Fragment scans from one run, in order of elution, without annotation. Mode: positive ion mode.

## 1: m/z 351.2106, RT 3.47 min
351.2135 <100>
349.1967 <23>
349.1256 <12>
333.2014 <16>
333.1562 <10>
321.1618 <8>
317.1765 <9>
310.1443 <9>
303.1142 <14>
295.1545 <9>
293.1714 <10>
287.0915 <10>
269.0222 <13>
255.1759 <11>
244.1382 <10>
236.0568 <8>
233.1498 <8>
213.1110 <8>
183.1148 <8>
167.0710 <14>
164.0831 <10>
141.0582 <10>
125.0632 <10>
121.0603 <9>
120.0632 <8>
119.0485 <13>
107.0843 <9>
99.0414 <14>

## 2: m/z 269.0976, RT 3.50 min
269.1008 <100>
267.1570 <17>
257.0307 <12>
255.1218 <19>
253.1408 <12>
251.1629 <21>
247.0625 <30>
233.1073 <18>
229.2166 <35>
225.0926 <22>
223.1280 <15>
215.1801 <17>
211.1300 <29>
207.1384 <21>
201.2056 <35>
199.1487 <29>
173.1014 <24>
169.1106 <17>
149.0594 <24>
135.1168 <18>
133.9572 <13>
129.0928 <15>
129.0520 <29>
125.0677 <19>
117.0902 <23>
109.1050 <26>
109.0593 <25>
101.0612 <24>

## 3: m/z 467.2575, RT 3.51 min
467.2601 <100>
465.2455 <31>
449.2345 <23>
429.2115 <22>
414.2114 <23>
404.1127 <26>
379.2160 <21>
351.1797 <27>
342.6597 <30>
335.2244 <22>
296.1341 <20>
291.2130 <22>
266.1289 <21>
253.1379 <31>
237.1077 <35>
233.1623 <26>
233.0863 <20>
209.1259 <25>
205.0802 <21>
197.0747 <23>
187.1017 <23>
185.1363 <21>
183.1042 <20>
177.0356 <23>
165.0931 <23>
163.0695 <21>
123.0405 <25>
100.1146 <35>

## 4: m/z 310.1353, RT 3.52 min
293.2192 <54>
291.2012 <46>
291.1568 <60>
276.1870 <49>
267.1541 <60>
258.0793 <61>
257.1824 <81>
257.1588 <74>
256.1506 <46>
255.0394 <46>
251.2057 <47>
229.0420 <56>
227.1622 <49>
223.1639 <47>
215.0957 <47>
213.1868 <46>
212.1819 <51>
207.1043 <67>
203.1426 <47>
165.1282 <60>
153.0608 <46>
147.0840 <46>
141.0867 <68>
135.1146 <56>
123.0847 <49>
108.0460 <61>
94.0734 <56>
85.0269 <100>

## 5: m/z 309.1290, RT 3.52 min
309.1299 <100>
307.1487 <16>
292.1993 <13>
291.2639 <15>
291.1948 <16>
274.1586 <13>
256.1601 <12>
244.1478 <14>
232.0567 <12>
218.0204 <15>
212.0688 <13>
211.1650 <13>
209.1614 <13>
209.0923 <14>
198.1525 <13>
193.1636 <14>
192.1077 <14>
189.1355 <19>
184.1081 <14>
183.0746 <12>
181.1182 <13>
174.1171 <14>
173.1016 <16>
153.0916 <13>
149.0906 <15>
125.0990 <13>
99.0792 <12>
85.0232 <12>

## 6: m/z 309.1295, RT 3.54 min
309.1283 <100>
307.1594 <24>
307.1273 <10>
293.2098 <9>
291.1567 <11>
275.1224 <12>
263.0136 <11>
256.1368 <12>
245.0948 <10>
240.0546 <10>
211.1332 <10>
211.1100 <10>
201.0533 <10>
197.1307 <10>
189.0890 <9>
180.0879 <10>
179.1004 <9>
179.0531 <13>
165.1283 <9>
159.1014 <15>
146.0570 <13>
137.0894 <11>
125.0968 <10>
121.0999 <14>
109.0656 <9>
95.0495 <10>
93.0689 <13>
85.0280 <17>

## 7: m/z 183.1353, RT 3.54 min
183.1333 <100>
164.1088 <30>
161.1299 <27>
157.1406 <27>
156.1384 <41>
148.0954 <14>
126.0653 <28>
125.0923 <35>
121.1043 <21>
113.9632 <29>
111.0798 <31>
107.0823 <26>
107.0494 <28>
103.0449 <30>
97.9683 <23>
97.0656 <26>
95.0495 <23>
85.0618 <35>
85.0304 <29>

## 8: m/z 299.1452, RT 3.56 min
299.1457 <100>
297.2353 <7>
285.2221 <7>
284.1670 <10>
283.1494 <11>
281.2238 <6>
281.1670 <10>
281.1370 <7>
280.1561 <8>
265.0944 <7>
263.1622 <11>
263.0588 <7>
259.0464 <10>
247.0879 <9>
230.1283 <8>
223.1610 <6>
220.1013 <6>
217.1127 <6>
211.1187 <9>
209.1528 <9>
189.0890 <6>
174.0067 <5>
171.0145 <8>
167.0197 <9>
140.1468 <7>
137.0964 <7>
121.0999 <8>
93.0736 <12>

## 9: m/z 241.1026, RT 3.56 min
241.1052 <100>
226.1369 <15>
224.1617 <10>
213.0706 <12>
209.1528 <9>
208.1431 <12>
207.1416 <15>
206.1282 <15>
200.1712 <19>
197.1139 <11>
193.0529 <5>
189.1300 <9>
187.0679 <12>
186.0778 <10>
185.0713 <16>
183.1528 <12>
182.0656 <10>
177.0515 <12>
169.1264 <14>
166.0893 <15>
165.1257 <9>
163.0746 <11>
143.1069 <11>
141.0205 <9>
120.0874 <15>
111.1175 <12>
95.0475 <16>
93.0736 <15>

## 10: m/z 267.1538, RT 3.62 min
267.1559 <100>
265.1396 <15>
261.9777 <12>
251.1298 <14>
250.1084 <12>
249.1424 <17>
244.0264 <12>
231.1341 <38>
225.9511 <13>
221.1602 <15>
219.0212 <13>
213.1140 <12>
206.0866 <19>
191.1070 <17>
189.1299 <18>
185.1200 <11>
183.0799 <15>
181.0994 <20>
179.1376 <17>
179.1190 <19>
173.0937 <15>
171.1186 <15>
171.0977 <12>
167.0813 <15>
161.1323 <17>
157.1006 <14>
133.0990 <16>
111.0797 <16>

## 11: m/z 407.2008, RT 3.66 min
407.2036 <100>
405.2358 <16>
404.3201 <18>
391.2057 <21>
390.2177 <19>
389.1995 <29>
377.0768 <17>
353.0251 <18>
345.1704 <28>
326.1667 <16>
295.0653 <18>
271.0444 <16>
251.1242 <55>
249.1044 <24>
233.1072 <28>
231.1078 <27>
225.1791 <16>
215.1303 <19>
186.0557 <17>
181.0442 <16>
177.1068 <21>
167.0657 <22>
143.1114 <16>
142.0888 <15>
135.0826 <21>
133.1034 <18>
127.0755 <15>
107.0842 <18>

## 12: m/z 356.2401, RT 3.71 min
356.2407 <100>
349.2007 <13>
341.2160 <14>
312.2207 <15>
302.1236 <14>
299.0541 <13>
270.1864 <16>
269.0615 <13>
247.0659 <14>
231.1081 <16>
229.0480 <12>
213.1053 <15>
202.0852 <15>
195.1364 <12>
187.0842 <12>
184.0713 <54>
179.0498 <38>
167.1440 <21>
165.0949 <24>
162.0285 <17>
155.1150 <14>
149.1282 <13>
110.0954 <14>
105.0722 <13>
97.0656 <17>
95.0844 <16>
93.0698 <15>
83.0806 <13>

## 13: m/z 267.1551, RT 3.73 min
267.1579 <100>
253.1439 <13>
250.1805 <21>
249.1956 <12>
249.1435 <26>
244.1443 <13>
240.0974 <15>
233.1498 <17>
233.1133 <13>
223.1219 <17>
213.0644 <14>
209.0660 <18>
197.1247 <16>
183.0959 <16>
181.1233 <17>
165.1280 <15>
164.0166 <15>
162.0257 <12>
161.1363 <19>
157.1029 <17>
144.0086 <15>
141.0888 <12>
139.0807 <11>
138.1007 <17>
135.1167 <19>
127.0711 <12>
123.1176 <17>
109.0675 <13>

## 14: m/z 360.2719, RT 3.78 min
360.2741 <100>
323.2179 <5>
322.2555 <5>
283.1914 <20>
258.1075 <8>
245.0310 <5>
231.1024 <5>
197.1588 <6>
184.0762 <13>
181.0502 <13>
180.0720 <6>
179.0480 <17>
164.0205 <5>
163.1576 <5>
159.1015 <5>
153.1004 <6>
152.1483 <5>
143.1046 <5>
131.0691 <6>
121.0985 <6>
115.0757 <5>
110.0412 <6>
104.1095 <5>
104.0562 <6>
99.0435 <5>
95.0534 <5>
94.0330 <5>
85.0295 <5>

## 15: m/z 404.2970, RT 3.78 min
404.3000 <100>
402.2883 <14>
389.1574 <6>
387.3445 <6>
371.2688 <5>
364.1658 <5>
353.2020 <5>
315.0992 <6>
307.1676 <5>
293.2082 <7>
289.0897 <6>
229.1116 <7>
210.1275 <6>
207.0558 <5>
204.0834 <5>
191.0694 <6>
183.1690 <5>
183.0963 <5>
153.0889 <6>
145.0478 <6>
144.1404 <5>
141.0916 <5>
117.0538 <5>
110.1066 <5>
109.1011 <5>
107.0865 <5>
103.0369 <5>
85.0310 <7>

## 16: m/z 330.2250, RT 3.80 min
330.2274 <100>
303.1212 <5>
296.1985 <6>
295.1913 <7>
279.1568 <6>
277.1772 <5>
247.1221 <6>
242.0920 <5>
236.0416 <5>
227.1260 <9>
209.1209 <7>
196.1084 <6>
192.1462 <5>
191.1069 <5>
187.1250 <5>
184.0723 <8>
183.1445 <5>
163.1177 <5>
162.1136 <6>
157.0765 <5>
145.0465 <6>
144.1067 <6>
127.1098 <14>
125.0009 <5>
122.0220 <5>
121.0604 <5>
99.0157 <5>
85.0276 <9>

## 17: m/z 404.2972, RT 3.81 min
404.3018 <100>
402.2792 <65>
387.2458 <21>
361.2069 <18>
360.0534 <16>
335.1658 <16>
333.2072 <18>
304.1414 <18>
301.0755 <29>
262.0614 <18>
243.0504 <21>
239.1357 <17>
231.0610 <18>
227.1290 <17>
223.1675 <34>
203.0658 <21>
201.1322 <18>
183.2011 <16>
183.1203 <18>
181.1610 <30>
165.1639 <17>
164.1494 <17>
163.1484 <16>
145.0525 <16>
123.0824 <16>
111.1048 <21>
108.0240 <18>
95.0841 <17>

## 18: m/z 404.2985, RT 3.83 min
404.3008 <100>
402.2839 <78>
357.1383 <21>
339.2029 <22>
331.1817 <26>
325.1678 <23>
323.0597 <20>
301.1342 <20>
291.1889 <22>
232.1253 <31>
231.1201 <51>
227.2070 <26>
225.1763 <20>
223.0626 <20>
217.1059 <31>
213.1546 <23>
212.1005 <28>
211.0953 <21>
205.0828 <28>
165.1153 <20>
162.0689 <21>
156.0912 <22>
145.0525 <52>
138.1452 <25>
136.0815 <23>
123.0802 <25>
88.9568 <21>
85.0251 <22>

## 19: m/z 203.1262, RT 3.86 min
203.1247 <100>
194.1083 <17>
185.0954 <9>
180.9974 <8>
177.1015 <11>
176.0932 <9>
175.0966 <14>
169.1184 <9>
157.1245 <15>
157.0883 <15>
157.0329 <14>
143.0852 <11>
139.0713 <13>
125.0765 <9>
111.8954 <4>
111.0862 <10>
106.0768 <13>
91.0557 <12>
83.0878 <8>
83.0714 <11>

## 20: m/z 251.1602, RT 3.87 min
251.1622 <100>
249.1513 <8>
235.9708 <7>
233.1587 <6>
232.0713 <9>
225.1461 <7>
220.0594 <11>
215.1652 <8>
211.1297 <7>
189.1213 <5>
170.1193 <5>
157.1052 <11>
128.0629 <7>
127.1316 <7>
127.1068 <9>
123.0799 <9>

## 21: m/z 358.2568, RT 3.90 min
358.2573 <100>
341.2491 <8>
325.1912 <13>
304.2005 <8>
300.1834 <8>
249.0827 <10>
247.1378 <10>
241.1077 <8>
221.1365 <11>
198.1888 <8>
183.1095 <8>
179.1430 <8>
179.1189 <8>
173.1172 <9>
170.1898 <8>
163.0516 <9>
161.1323 <8>
151.1499 <10>
144.0971 <11>
137.0450 <11>
131.0552 <9>
129.0645 <11>
114.0673 <8>
107.0843 <8>
101.0452 <9>
95.0863 <9>
86.0620 <9>
85.0286 <9>

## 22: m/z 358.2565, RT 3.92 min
358.2586 <100>
341.2601 <29>
323.2212 <22>
321.2547 <29>
321.2128 <22>
321.1191 <23>
311.1870 <22>
307.1008 <25>
263.1620 <31>
261.1886 <28>
258.1527 <34>
249.1801 <24>
217.1214 <23>
208.0855 <29>
203.0687 <26>
202.1304 <29>
197.1585 <32>
179.1410 <27>
163.0756 <20>
159.0460 <19>
153.1198 <29>
144.1139 <25>
137.0595 <24>
131.0826 <19>
127.0779 <20>
125.0979 <25>
95.0817 <23>
85.0305 <24>

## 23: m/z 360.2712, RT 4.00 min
360.2725 <100>
358.2555 <14>
345.2227 <7>
343.2134 <7>
329.1000 <13>
327.2254 <6>
322.1657 <6>
307.1497 <9>
304.1937 <9>
283.1844 <8>
267.1637 <8>
248.1752 <7>
241.1171 <6>
225.1884 <7>
212.0601 <8>
204.1770 <6>
199.1624 <8>
181.0833 <7>
175.0722 <8>
167.0705 <6>
163.1470 <10>
163.0771 <8>
162.0234 <9>
162.0057 <7>
161.0666 <6>
127.1206 <7>
125.1034 <6>
95.0805 <7>

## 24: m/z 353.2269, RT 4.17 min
353.2275 <100>
351.2140 <26>
343.1100 <10>
319.2061 <9>
317.2203 <9>
299.1717 <12>
280.1631 <9>
266.1007 <14>
258.1116 <10>
255.2146 <9>
254.2071 <11>
251.1081 <17>
243.0726 <9>
225.0991 <13>
195.1395 <14>
193.1195 <18>
161.1351 <13>
160.1230 <10>
159.1090 <10>
158.1158 <9>
153.0955 <10>
139.1163 <17>
127.0759 <14>
123.1158 <12>
123.0782 <11>
114.0866 <10>
102.0629 <13>
95.0845 <11>

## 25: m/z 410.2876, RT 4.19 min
410.2899 <100>
391.2357 <10>
374.6719 <8>
359.2227 <13>
353.1812 <11>
273.2173 <14>
270.0489 <10>
267.1213 <9>
255.2119 <23>
253.1905 <12>
226.1157 <8>
221.1098 <8>
215.1618 <10>
211.1330 <7>
209.1526 <8>
205.1200 <7>
189.1632 <10>
164.0500 <8>
157.0431 <8>
147.1061 <8>
135.1187 <9>
133.0944 <8>
129.0815 <7>
109.0998 <9>
95.0979 <8>
93.0601 <8>
86.0638 <13>
85.0285 <24>

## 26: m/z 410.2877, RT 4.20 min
410.2917 <100>
393.2693 <18>
391.2460 <21>
374.1982 <19>
351.1388 <18>
322.1266 <18>
295.1925 <16>
273.2202 <21>
255.2073 <19>
253.2046 <23>
253.1412 <19>
231.0992 <17>
219.1393 <17>
199.1518 <19>
183.0962 <19>
171.1161 <28>
165.1257 <22>
161.1350 <16>
159.0964 <19>
157.0582 <18>
155.1077 <17>
147.1078 <19>
144.0997 <17>
135.0813 <24>
127.1095 <22>
121.0977 <18>
115.0585 <17>
109.1031 <19>

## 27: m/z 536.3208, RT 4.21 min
536.3220 <100>
533.2915 <81>
518.2795 <53>
437.2694 <46>
397.1452 <56>
391.2223 <58>
336.1792 <54>
335.1887 <51>
320.1887 <46>
317.1917 <46>
315.7391 <68>
308.1438 <47>
301.1796 <49>
276.1507 <53>
257.0566 <66>
246.0654 <53>
234.1091 <46>
227.1653 <47>
225.1647 <46>
218.1557 <46>
201.0590 <51>
181.1210 <49>
177.0542 <56>
169.0850 <54>
163.1128 <56>
159.0913 <47>
125.0589 <51>
111.0798 <59>

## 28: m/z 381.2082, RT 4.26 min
379.2585 <26>
361.2786 <28>
355.1177 <25>
343.1976 <23>
325.2113 <25>
319.1395 <26>
298.0834 <22>
293.0915 <31>
284.2439 <55>
283.2381 <100>
223.1685 <21>
221.1570 <22>
219.1124 <25>
217.0801 <34>
211.1357 <21>
207.1355 <22>
205.1559 <24>
177.1637 <35>
159.1413 <26>
149.1324 <42>
145.0932 <22>
144.0803 <23>
139.0760 <22>
123.1166 <35>
113.0973 <28>
99.0711 <25>
95.0901 <28>
85.0267 <23>

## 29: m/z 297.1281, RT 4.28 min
297.1313 <100>
295.1860 <8>
295.1409 <5>
291.1142 <4>
283.0968 <8>
281.1801 <9>
279.2100 <6>
279.1867 <6>
278.2226 <8>
269.1725 <9>
263.1684 <5>
254.2098 <8>
253.0142 <7>
245.1600 <6>
239.1142 <7>
235.1643 <9>
225.0748 <3>
217.1536 <8>
215.1714 <7>
194.1888 <9>
193.1274 <4>
183.1041 <8>
166.0352 <8>
137.0940 <8>
137.0613 <8>

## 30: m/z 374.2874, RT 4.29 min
374.2891 <100>
372.2735 <8>
358.1665 <8>
354.2238 <10>
339.2139 <7>
335.1257 <8>
286.1003 <8>
285.1815 <7>
283.1974 <7>
274.2210 <10>
271.2020 <7>
267.1636 <10>
257.2256 <19>
256.2237 <10>
253.1789 <10>
226.0977 <10>
213.1866 <8>
195.1753 <8>
195.0974 <7>
177.1626 <16>
175.1485 <9>
144.1001 <7>
137.1336 <7>
135.1122 <9>
124.0586 <14>
113.0571 <7>
98.0648 <9>
85.0265 <31>

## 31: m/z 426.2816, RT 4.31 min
426.2837 <100>
424.2860 <15>
411.2422 <12>
393.2502 <11>
389.2168 <10>
351.2236 <13>
305.1385 <13>
300.1704 <13>
289.1835 <10>
283.2438 <11>
259.1323 <11>
241.1165 <11>
223.1634 <10>
223.0949 <10>
219.1298 <10>
213.1107 <14>
205.1567 <11>
203.1421 <10>
185.0898 <10>
183.1469 <10>
183.0984 <11>
171.1154 <13>
167.1428 <13>
159.1160 <14>
157.0853 <11>
155.1048 <11>
144.1041 <10>
143.1065 <10>

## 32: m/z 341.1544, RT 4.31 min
341.1582 <100>
339.1217 <7>
326.1089 <8>
310.1685 <12>
308.1970 <8>
281.1716 <10>
280.2221 <6>
265.2202 <6>
259.1227 <10>
259.0618 <6>
255.1232 <9>
251.1167 <9>
243.1742 <8>
231.1591 <7>
222.1590 <8>
221.0087 <9>
207.1324 <10>
203.1024 <9>
195.1332 <8>
193.1216 <8>
163.0742 <6>
161.0991 <11>
155.1171 <7>
153.1269 <10>
149.1413 <8>
137.0576 <9>
114.0947 <7>
95.0453 <7>

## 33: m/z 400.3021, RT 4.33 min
400.3022 <100>
382.2893 <11>
381.2827 <13>
380.2616 <10>
325.2316 <12>
323.2145 <18>
321.2466 <9>
321.1772 <11>
277.1565 <12>
272.1236 <10>
255.1530 <13>
242.1471 <9>
231.1709 <10>
221.1802 <15>
221.1121 <9>
215.1280 <13>
193.1961 <10>
192.1153 <11>
173.0984 <10>
169.0843 <14>
165.0944 <9>
144.0872 <10>
131.1043 <20>
127.0798 <17>
123.1240 <12>
109.1015 <10>
107.0819 <9>
85.0284 <11>

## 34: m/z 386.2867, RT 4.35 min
386.2894 <100>
384.2609 <11>
330.2148 <6>
327.0991 <5>
309.1946 <5>
243.1958 <5>
217.1125 <6>
197.1913 <5>
190.1665 <5>
190.1280 <5>
189.1663 <8>
183.0609 <6>
181.1582 <5>
177.1679 <6>
171.1080 <5>
165.1697 <6>
163.1482 <6>
163.0312 <6>
161.1297 <6>
160.9932 <6>
135.1191 <5>
111.1174 <6>
111.0796 <6>
109.1071 <5>
107.0822 <7>
99.0791 <7>
85.0313 <6>
85.0121 <5>

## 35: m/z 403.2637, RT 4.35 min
403.2658 <100>
401.3228 <13>
401.2288 <6>
387.2379 <7>
385.2206 <16>
369.2324 <7>
360.2348 <7>
325.2109 <8>
290.1737 <7>
290.1330 <7>
289.1196 <6>
273.1371 <7>
246.1431 <7>
245.1368 <6>
228.1235 <6>
228.1024 <6>
227.1289 <12>
221.0712 <6>
213.1168 <7>
209.1554 <6>
193.1182 <6>
151.1302 <6>
149.0905 <7>
132.1013 <7>
126.1054 <6>
124.0586 <8>
109.0780 <10>
95.0882 <7>

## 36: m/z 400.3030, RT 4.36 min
400.3060 <100>
385.2247 <34>
383.2567 <27>
381.2792 <58>
357.1345 <28>
354.0963 <27>
344.1872 <37>
324.2234 <29>
323.2157 <30>
301.2275 <30>
265.2368 <33>
263.0585 <37>
215.1568 <31>
215.1100 <34>
209.1180 <31>
207.1127 <25>
197.0773 <28>
193.1911 <38>
190.1445 <30>
183.1364 <43>
180.1090 <26>
175.0958 <36>
158.1030 <35>
137.1359 <35>
131.1030 <30>
123.1177 <25>
97.0655 <53>
95.0862 <40>

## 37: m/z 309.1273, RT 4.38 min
309.1310 <100>
307.2104 <10>
293.2129 <10>
293.1696 <15>
291.1929 <12>
279.1939 <12>
273.1870 <10>
263.0784 <11>
245.1916 <11>
227.1444 <16>
223.1344 <9>
219.1689 <8>
219.1217 <9>
217.0367 <9>
209.1616 <19>
206.1283 <12>
187.0708 <9>
185.1311 <12>
181.1372 <13>
177.0914 <8>
163.1129 <6>
161.0972 <12>
157.1307 <9>
151.0742 <8>
137.1339 <6>
127.1141 <11>
118.0946 <10>
113.0594 <7>

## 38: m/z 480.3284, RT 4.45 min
480.3312 <100>
478.2876 <13>
464.2773 <15>
445.3639 <13>
443.1392 <13>
425.2673 <13>
354.1523 <12>
290.1429 <22>
279.1964 <18>
275.0755 <13>
267.1145 <13>
256.1055 <13>
217.0712 <13>
208.9594 <13>
181.0723 <12>
177.0220 <12>
169.0898 <13>
163.0768 <12>
159.1186 <29>
157.1003 <14>
153.0901 <12>
151.0787 <14>
145.0980 <14>
145.0491 <19>
121.1019 <12>
117.0858 <13>
99.0453 <14>
93.0696 <19>

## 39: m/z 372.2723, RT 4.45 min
372.2742 <100>
357.0966 <14>
354.1822 <12>
348.1850 <11>
345.1297 <13>
317.2548 <11>
309.1839 <15>
291.1614 <16>
274.1383 <16>
255.2074 <21>
253.1533 <11>
251.1358 <10>
242.9415 <15>
223.1308 <10>
217.1957 <12>
215.1478 <11>
197.1358 <10>
193.1438 <10>
189.0913 <11>
175.1115 <12>
169.1600 <14>
167.0682 <17>
159.1161 <11>
149.1341 <14>
147.1127 <12>
109.1008 <12>
97.0654 <15>
95.0869 <16>

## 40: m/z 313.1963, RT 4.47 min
313.1962 <100>
311.1718 <12>
311.1120 <15>
295.2235 <23>
293.2094 <14>
288.1273 <17>
278.2394 <18>
273.1592 <15>
266.1740 <12>
265.1451 <15>
259.2280 <11>
255.1528 <12>
229.1525 <13>
195.0689 <14>
190.1137 <12>
187.1543 <17>
184.1660 <16>
180.0630 <11>
167.1487 <21>
163.0739 <11>
157.0900 <11>
149.0561 <28>
130.0512 <16>
129.0584 <12>
125.0606 <13>
111.0457 <14>
109.0984 <14>
101.0669 <15>

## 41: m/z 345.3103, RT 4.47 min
345.3096 <72>
327.2401 <26>
326.2402 <18>
316.1164 <24>
293.2149 <17>
255.0987 <17>
251.2046 <16>
247.2089 <18>
247.1650 <23>
244.1312 <24>
241.2412 <24>
240.2301 <100>
230.1485 <18>
204.1278 <18>
191.1090 <26>
189.0361 <22>
176.0557 <16>
169.1360 <18>
167.1039 <27>
166.1270 <21>
163.0728 <29>
161.0938 <20>
157.1116 <20>
152.1155 <19>
147.0834 <35>
126.0961 <24>
95.0879 <16>
91.0669 <28>

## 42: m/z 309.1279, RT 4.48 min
309.1290 <100>
307.1833 <23>
293.2101 <23>
292.2195 <20>
292.1640 <13>
291.1920 <16>
279.0759 <14>
275.1964 <20>
273.1873 <12>
267.1594 <11>
254.0724 <11>
250.1389 <13>
223.0648 <15>
223.0233 <11>
211.1640 <15>
184.9757 <14>
183.1061 <19>
177.0904 <11>
166.9572 <13>
161.0685 <13>
135.1117 <16>
125.0940 <14>
123.0842 <16>
116.0147 <13>
100.0218 <15>
99.0807 <13>
85.0302 <14>
83.0367 <12>

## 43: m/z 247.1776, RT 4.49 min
247.1769 <30>
213.0955 <13>
211.1551 <8>
200.1383 <18>
189.1509 <18>
187.1479 <100>
187.0614 <20>
147.1146 <19>
131.0864 <14>
127.0391 <13>
114.1178 <7>

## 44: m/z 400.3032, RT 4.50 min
400.3016 <100>
398.2817 <25>
391.3697 <15>
389.2255 <15>
347.2161 <17>
331.1150 <14>
285.0826 <16>
257.1924 <14>
245.1338 <14>
240.2167 <21>
239.1254 <19>
225.1514 <14>
205.1189 <18>
205.0733 <16>
199.0972 <14>
189.1152 <14>
177.0849 <17>
174.1240 <14>
159.1155 <16>
157.1222 <17>
147.0844 <18>
144.0988 <15>
141.1285 <18>
125.0983 <16>
121.1080 <18>
114.0944 <18>
99.0449 <22>
85.0236 <31>

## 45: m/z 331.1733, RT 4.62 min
329.2835 <18>
329.1765 <6>
329.1151 <6>
315.1652 <11>
312.1391 <6>
307.1420 <5>
297.2242 <7>
295.1848 <7>
277.2165 <8>
275.1943 <6>
267.1534 <6>
247.0371 <7>
241.2352 <9>
240.2289 <9>
223.1366 <10>
191.1038 <5>
167.0681 <8>
164.1058 <12>
150.0620 <9>
149.0489 <7>
144.0730 <7>
127.1428 <9>
114.8511 <5>
114.0675 <9>
113.0865 <11>
113.0606 <100>
112.9574 <7>
109.0695 <11>

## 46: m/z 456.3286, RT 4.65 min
456.3293 <100>
454.3129 <18>
454.2794 <12>
445.2288 <11>
439.3291 <10>
437.2919 <12>
426.2447 <12>
423.2690 <12>
421.2229 <10>
382.6616 <13>
362.1794 <11>
295.1880 <10>
253.2275 <14>
227.1525 <12>
226.1421 <10>
219.2063 <10>
219.1739 <10>
217.1238 <13>
205.0168 <10>
204.1508 <10>
185.0815 <9>
161.1015 <10>
151.1128 <12>
145.0479 <18>
144.1031 <12>
131.1062 <17>
99.0808 <9>
85.0285 <12>

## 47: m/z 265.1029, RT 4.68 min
265.1038 <100>
249.1926 <3>
248.1626 <5>
248.1312 <4>
239.1080 <3>
209.1007 <6>
209.0374 <3>
209.0172 <4>
206.0908 <5>
194.1195 <4>
185.0413 <6>
173.0884 <5>
154.0799 <6>
143.0782 <5>
139.0690 <5>
135.0891 <5>
109.0967 <4>

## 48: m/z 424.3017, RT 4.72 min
424.3058 <100>
406.8155 <6>
406.2373 <6>
365.2407 <12>
303.1423 <7>
293.1841 <7>
281.1070 <7>
279.2336 <8>
277.1277 <7>
249.1363 <7>
245.1893 <7>
219.2086 <11>
219.1717 <6>
217.1911 <11>
205.1572 <9>
189.1629 <6>
165.1052 <7>
164.1139 <6>
153.1274 <7>
149.0967 <6>
147.1141 <6>
144.1021 <12>
131.0895 <13>
123.0383 <7>
121.1028 <18>
116.0733 <6>
99.0814 <14>
85.0324 <7>

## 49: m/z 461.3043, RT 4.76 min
461.3105 <100>
459.2552 <12>
458.3450 <15>
443.2448 <13>
424.1065 <13>
403.2683 <12>
290.1773 <15>
285.2018 <13>
280.2605 <14>
276.1108 <15>
273.1702 <15>
270.1537 <14>
265.1753 <12>
257.1970 <14>
247.0940 <14>
237.1230 <12>
189.1272 <11>
183.1150 <14>
151.0349 <12>
149.0979 <12>
145.0442 <12>
141.0890 <12>
132.1266 <11>
117.0666 <15>
107.0802 <13>
99.0811 <19>
99.0474 <13>
85.0275 <21>

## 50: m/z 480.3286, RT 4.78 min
480.3304 <100>
477.3523 <10>
462.3455 <10>
461.3336 <10>
385.2506 <10>
378.7118 <12>
371.2229 <9>
343.2356 <11>
269.0849 <10>
262.2555 <11>
227.1776 <9>
225.1082 <13>
221.1547 <11>
193.1556 <12>
161.1301 <9>
154.9293 <12>
147.0843 <16>
145.0841 <10>
145.0478 <10>
139.0905 <12>
135.0801 <14>
127.1096 <9>
123.0827 <10>
123.0429 <10>
119.0879 <25>
117.0711 <10>
95.0515 <14>
85.0270 <11>

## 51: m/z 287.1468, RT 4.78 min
285.1149 <7>
271.2052 <42>
253.1945 <33>
251.1966 <12>
247.0882 <7>
231.1725 <15>
229.1901 <7>
229.1612 <22>
225.1643 <10>
222.1124 <8>
213.1620 <30>
211.1480 <7>
201.1157 <7>
197.1332 <6>
185.1176 <7>
183.1173 <16>
165.1310 <8>
161.0998 <6>
159.1167 <6>
157.0959 <7>
147.1133 <7>
143.0880 <6>
133.0878 <9>
131.0806 <7>
114.0642 <10>
113.0599 <100>
107.0474 <7>
99.0793 <8>

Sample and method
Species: Homo sapiens
Acquired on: maXis
Clinical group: healthy
Time: Week 3
Material: skin swab, armpit
Method: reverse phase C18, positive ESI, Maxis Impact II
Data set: Lululemon clothes study
Keywords: clothes, beauty
